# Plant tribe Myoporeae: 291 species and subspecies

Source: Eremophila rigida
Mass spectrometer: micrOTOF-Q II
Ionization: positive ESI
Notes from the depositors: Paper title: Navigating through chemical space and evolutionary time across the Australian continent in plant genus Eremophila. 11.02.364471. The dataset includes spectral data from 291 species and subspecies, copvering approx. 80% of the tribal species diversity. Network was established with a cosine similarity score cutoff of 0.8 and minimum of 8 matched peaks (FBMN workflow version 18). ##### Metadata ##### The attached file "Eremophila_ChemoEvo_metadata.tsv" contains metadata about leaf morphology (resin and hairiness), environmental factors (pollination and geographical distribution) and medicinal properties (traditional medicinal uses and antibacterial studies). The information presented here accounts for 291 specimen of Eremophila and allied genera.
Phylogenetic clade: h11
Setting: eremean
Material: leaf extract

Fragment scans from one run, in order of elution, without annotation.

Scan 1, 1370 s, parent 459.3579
83.0848[19]
107.0487[44]
149.0957[100]
150.0958[13]
161.1310[19]
173.1539[12]
245.2242[12]
287.2358[19]
288.2402[9]
305.2402[9]

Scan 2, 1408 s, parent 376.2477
209.1152[43]
275.1709[40]
292.1961[29]
292.2442[46]
293.1799[96]
302.1893[100]
344.2339[36]
359.2997[27]

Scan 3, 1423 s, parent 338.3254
69.0695[64]
71.0846[27]
81.0684[43]
83.0850[100]
95.0842[34]
97.1019[44]
100.0728[32]
111.1142[51]
114.0892[48]
135.1162[31]

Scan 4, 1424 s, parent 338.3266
69.0693[52]
81.0707[34]
83.0846[100]
95.0890[26]
97.1013[69]
100.0750[27]
111.1134[28]
114.0901[34]
121.1013[35]
128.1048[31]

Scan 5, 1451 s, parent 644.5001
149.0949[5]
269.2397[6]
287.2311[19]
288.2243[4]
305.2471[5]
307.2263[4]
495.3481[6]
591.4732[100]
592.4675[38]
593.4958[11]

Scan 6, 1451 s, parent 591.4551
83.0863[10]
135.1179[12]
149.0962[49]
149.1297[23]
269.2312[17]
287.2374[100]
288.2320[14]
288.2800[16]
305.2489[35]
495.4118[12]

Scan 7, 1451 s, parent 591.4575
81.0672[13]
95.0894[12]
107.0492[25]
137.1303[13]
149.0940[76]
213.1642[12]
269.2370[25]
287.2352[100]
288.2402[18]
305.2479[35]

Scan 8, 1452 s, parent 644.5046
149.0925[3]
149.1298[3]
270.2109[3]
287.2376[15]
287.2920[4]
288.2397[4]
305.2354[4]
591.4794[100]
592.4782[34]
593.4648[11]

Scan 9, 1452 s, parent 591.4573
83.0875[10]
107.0476[14]
135.1149[13]
149.0967[45]
189.1674[12]
269.2208[13]
287.2396[100]
288.2390[29]
305.2512[38]
457.3576[11]

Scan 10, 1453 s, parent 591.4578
83.0851[11]
107.0495[15]
135.1161[17]
149.0958[68]
269.2241[25]
287.2380[100]
288.2396[20]
305.2444[41]
443.3895[13]
495.3860[15]

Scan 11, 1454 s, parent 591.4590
83.0858[9]
107.0470[13]
135.1153[12]
149.0954[62]
269.2241[15]
287.2360[100]
288.2387[18]
305.2469[31]
443.3772[10]
495.3769[9]

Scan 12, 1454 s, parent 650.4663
163.1149[15]
617.4078[10]
650.4690[100]

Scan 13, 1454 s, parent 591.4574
107.0497[17]
109.1003[9]
135.1177[10]
149.0969[58]
163.1457[10]
189.1626[12]
269.2249[18]
287.2375[100]
288.2379[21]
305.2470[36]

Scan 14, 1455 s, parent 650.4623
648.4773[100]

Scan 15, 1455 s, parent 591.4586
83.0844[14]
95.0835[8]
107.0482[15]
135.1177[8]
149.0961[59]
269.2231[14]
287.2373[100]
288.2393[25]
305.2459[35]
443.3871[9]

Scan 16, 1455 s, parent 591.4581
83.0849[13]
95.0858[9]
107.0509[16]
135.1163[16]
149.0961[73]
163.1465[9]
269.2258[21]
287.2366[100]
288.2397[24]
305.2455[42]

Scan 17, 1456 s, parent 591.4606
83.0852[11]
135.1157[22]
149.0959[76]
163.1475[9]
269.2256[29]
287.2372[100]
288.2428[28]
305.2484[36]
306.2495[9]
495.3844[10]

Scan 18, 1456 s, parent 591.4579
95.0867[9]
107.0485[13]
135.1167[18]
149.0957[61]
269.2288[15]
287.2359[100]
288.2403[22]
305.2480[39]
306.2510[11]
495.3799[10]

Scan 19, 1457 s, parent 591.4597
83.0854[11]
107.0488[22]
135.1157[15]
149.0962[73]
150.0985[11]
269.2280[20]
287.2370[100]
288.2386[25]
305.2458[48]
306.2472[12]

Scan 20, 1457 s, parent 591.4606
83.0885[11]
107.0484[15]
135.1162[20]
149.0959[72]
149.1311[16]
269.2241[17]
287.2366[100]
288.2430[18]
305.2488[40]
306.2489[10]

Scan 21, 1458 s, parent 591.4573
83.0853[9]
107.0477[22]
135.1152[10]
149.0951[58]
163.1456[10]
269.2285[23]
287.2353[100]
288.2382[14]
305.2466[36]
495.3850[12]

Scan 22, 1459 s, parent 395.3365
83.0870[24]
97.0994[24]
111.0769[14]
123.1134[17]
181.1578[37]
209.1862[13]
335.3289[50]
336.3357[17]
376.2574[100]
377.2628[55]

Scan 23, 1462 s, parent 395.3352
69.0690[14]
81.0691[13]
83.0876[23]
95.0862[23]
97.1015[17]
181.1572[29]
209.1845[23]
335.3305[65]
376.2600[100]
377.2624[62]

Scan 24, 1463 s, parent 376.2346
57.0690[50]
209.1320[52]
275.1737[48]
292.2031[71]
293.1989[100]
293.3348[47]
302.1861[77]
303.1782[48]
312.2587[44]
358.2438[59]

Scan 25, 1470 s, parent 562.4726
95.0874[7]
135.1153[10]
149.1336[17]
205.1940[51]
206.1992[13]
269.2276[8]
287.2405[17]
305.2460[100]
306.2518[20]
307.2550[8]

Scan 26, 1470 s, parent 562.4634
95.0842[7]
123.1160[11]
149.1284[14]
205.1944[92]
206.1988[9]
269.2285[7]
287.2358[30]
288.2491[7]
305.2482[100]
306.2474[28]

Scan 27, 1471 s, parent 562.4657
95.0855[3]
123.1172[4]
135.1124[5]
149.1333[7]
163.1477[6]
205.1962[59]
206.2010[7]
287.2336[23]
305.2464[100]
306.2496[19]

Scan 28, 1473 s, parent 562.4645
123.1169[6]
135.1162[5]
149.1326[10]
205.1954[63]
206.1997[9]
287.2367[23]
288.2350[6]
305.2480[100]
306.2496[19]

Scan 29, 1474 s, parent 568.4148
71.0884[6]
327.2382[10]
345.2406[100]
346.2369[25]
346.2862[9]
347.2357[7]

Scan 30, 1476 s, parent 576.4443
161.1345[9]
191.1794[12]
201.1762[5]
219.1763[10]
220.1707[7]
236.1806[5]
237.1862[100]
238.1969[9]
247.2078[6]
303.2323[5]

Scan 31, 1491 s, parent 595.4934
95.0862[9]
109.1095[8]
133.0983[12]
135.1144[9]
163.1483[12]
263.2339[100]
264.2480[8]
273.2631[16]
305.2439[43]
323.2549[24]

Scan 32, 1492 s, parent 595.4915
95.0873[6]
165.1588[14]
249.2085[7]
263.2359[100]
264.2447[16]
273.2550[16]
287.2485[8]
305.2446[36]
306.2511[12]
323.2579[30]

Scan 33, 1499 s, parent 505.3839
91.0496[6]
131.0899[8]
145.0990[11]
146.1027[5]
159.1131[9]
175.1427[6]
201.1642[100]
202.1661[17]
203.1743[6]
503.3511[7]

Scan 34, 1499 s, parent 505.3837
93.0688[7]
119.0850[7]
133.0931[7]
145.1019[8]
159.1198[23]
173.1360[8]
189.1550[8]
201.1641[100]
202.1704[14]
203.1752[12]

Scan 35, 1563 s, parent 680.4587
551.2669[6]
551.3375[13]
552.3434[12]
552.4149[5]
607.3961[51]
608.3828[22]
663.4534[100]
664.4482[53]
665.4741[12]

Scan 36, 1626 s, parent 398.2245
86.3559[100]
